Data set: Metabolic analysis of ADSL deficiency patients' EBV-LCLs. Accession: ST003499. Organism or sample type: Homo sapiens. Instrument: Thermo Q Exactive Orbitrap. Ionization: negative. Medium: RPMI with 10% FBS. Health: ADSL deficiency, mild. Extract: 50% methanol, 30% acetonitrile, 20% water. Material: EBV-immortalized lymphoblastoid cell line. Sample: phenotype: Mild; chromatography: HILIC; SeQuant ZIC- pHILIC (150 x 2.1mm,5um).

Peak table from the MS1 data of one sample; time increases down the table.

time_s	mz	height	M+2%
274	178.072	1.4e5	-
274	177.034	4.7e4	-
275	337.907	7.7e4	-
275	172.024	5.5e4	-
275	149.024	5.4e4	-
277	244.119	4.9e4	-
277	283.119	4.8e4	-
277	346.872	4.6e4	-
277	310.994	4.5e4	-
278	163.040	4.6e4	-
279	214.071	1.1e5	-
279	192.034	1.1e5	-
279	130.082	8.1e4	-
279	213.150	5.5e4	-
279	245.103	4.7e4	-
279	305.176	4.6e4	-
281	304.053	2.5e5	-
281	132.868	1.7e5	-
281	97.041	6.4e4	-
281	207.088	5.0e4	-
283	267.074	3.7e5	-
283	283.164	1.1e5	-
283	271.119	5.5e4	-
283	131.084	5.4e4	-
283	211.061	5.1e4	-
284	170.080	1.0e5	-
286	255.088	4.8e4	-
287	203.068	5.1e5	-
287	102.020	3.1e5	-
287	205.072	4.8e4	-
287	241.072	4.7e4	-
287	343.064	4.6e4	-
287	163.113	4.4e4	-
288	80.917	2.7e5	-
288	262.145	8.7e4	-
288	207.830	5.7e4	-
288	112.999	4.3e4	-
289	176.056	7.0e4	-
289	127.051	4.8e4	-
289	238.979	4.3e4	-
291	250.037	1.3e5	-
291	444.200	6.9e4	-
291	301.121	4.2e4	-
292	322.009	9.8e4	-
292	300.904	4.4e4	-
295	201.125	5.4e4	-
295	232.026	4.3e4	-
296	188.036	9.4e4	-
296	121.066	4.4e4	-
297	230.986	6.6e4	-
297	150.040	5.9e4	-
297	155.046	4.9e4	-
298	121.051	2.6e5	-
298	170.102	1.0e5	-
298	204.071	4.9e4	-
298	163.077	4.9e4	-
300	113.036	1.1e5	-
300	272.922	6.3e4	-
301	272.019	4.6e4	-
302	157.025	1.7e5	-
302	173.118	4.7e4	-
303	114.936	1.1e5	-
303	193.087	4.9e4	-
303	158.046	4.1e4	-
305	76.970	3.3e5	-
305	137.036	2.0e5	-
305	96.985	8.9e4	-
305	209.082	5.0e4	-
307	280.983	7.0e4	-
308	125.900	1.9e5	-
310	177.041	4.4e4	-
311	180.034	1.3e5	-
311	213.150	5.1e4	-
311	136.863	4.4e4	-
311	219.207	4.2e4	-
312	134.973	7.6e4	-
312	181.087	5.0e4	-
314	128.072	8.8e4	-
314	225.065	4.9e4	-
314	411.090	4.6e4	-
315	135.971	6.9e4	-
315	214.022	4.4e4	-
316	144.975	4.6e5	-
316	173.957	2.8e5	-
316	174.955	2.2e5	-
316	125.900	2.1e5	-
316	83.036	7.2e4	-
316	238.979	5.9e4	-
316	310.903	5.1e4	-
316	229.109	5.0e4	-
316	160.949	4.6e4	-
317	116.929	4.5e5	-
317	203.083	3.9e5	-
317	259.130	5.6e4	-
319	156.943	7.6e4	-
319	155.947	4.3e4	-
320	272.884	8.6e4	-
320	290.030	8.2e4	-
320	417.976	5.2e4	-
321	152.996	4.8e4	-
321	222.915	4.6e4	-
322	219.190	5.2e4	-
324	117.929	6.6e4	-
324	219.144	5.4e4	-
325	400.869	1.4e5	-
325	173.057	5.9e4	-
325	208.098	5.6e4	-
326	310.994	4.5e4	-
327	154.037	5.3e4	-
327	281.003	4.5e4	-
327	253.109	4.2e4	-
329	188.939	2.4e5	-
329	125.900	1.9e5	-
329	114.936	1.2e5	-
329	118.051	5.6e4	-
329	130.059	4.8e4	-
329	193.051	4.1e4	-
330	76.970	3.0e5	-
330	195.906	1.1e5	-
330	242.078	8.6e4	-
331	154.947	4.1e5	-
331	219.161	4.9e4	-
333	194.906	5.5e5	-
333	73.030	5.2e5	-
333	78.919	2.9e5	-
333	283.078	1.1e5	-
333	233.924	7.0e4	-
333	174.962	5.4e4	-
333	210.114	4.2e4	-
333	202.072	4.1e4	-
334	313.931	1.0e5	-
334	310.878	5.0e4	-
334	220.083	5.0e4	-
334	156.955	4.8e4	-
339	80.917	4.4e5	-
339	125.900	1.8e5	-
340	105.019	1.2e5	-
340	234.922	4.9e4	-
340	233.103	4.3e4	-
341	78.919	5.1e5	-
341	80.012	4.0e5	-
341	224.763	3.5e5	-
341	235.954	2.2e5	-
341	217.072	4.6e4	-
343	103.999	5.1e5	-
343	243.062	2.5e5	-
343	266.741	1.0e5	-
344	222.765	4.0e5	-
344	76.970	3.2e5	-
344	252.884	3.0e5	-
344	220.767	1.8e5	-
344	160.849	8.3e4	-
344	330.862	6.9e4	-
344	260.980	4.4e4	-
344	270.738	4.3e4	-
345	167.058	2.1e5	-
345	146.082	1.6e5	-
345	377.984	9.3e4	-
345	226.761	8.6e4	-
345	268.925	8.4e4	-
345	163.897	5.1e4	-
346	228.932	5.4e5	-
346	254.882	2.9e5	-
346	294.904	2.4e5	-
346	334.897	2.0e5	-
346	206.047	2.0e5	-
346	312.012	1.3e5	-
346	312.915	1.0e5	-
346	302.007	9.5e4	-
346	132.030	7.2e4	-
346	204.913	7.0e4	-
346	244.906	6.7e4	-
346	151.076	5.7e4	-
346	219.143	5.7e4	-
348	142.917	3.6e5	-
348	125.900	1.9e5	-
348	332.860	8.5e4	-
348	94.978	7.4e4	-
348	200.024	6.1e4	-
349	268.740	9.1e4	-
349	244.171	5.4e4	-
349	284.014	4.6e4	-
350	171.848	1.9e5	-
350	84.991	5.8e4	-
351	140.919	3.5e5	-
351	300.009	1.2e5	-
351	158.046	4.7e4	-
351	124.117	4.5e4	-
351	463.128	4.4e4	-
351	165.894	4.2e4	-
353	167.852	4.5e5	-
353	98.025	3.6e5	-
353	258.782	6.6e4	-
353	258.982	4.3e4	-
353	255.088	4.2e4	-
354	158.851	5.2e4	-
354	290.037	4.6e4	-
354	229.109	4.2e4	-
355	87.020	5.9e4	-
355	143.916	5.0e4	-
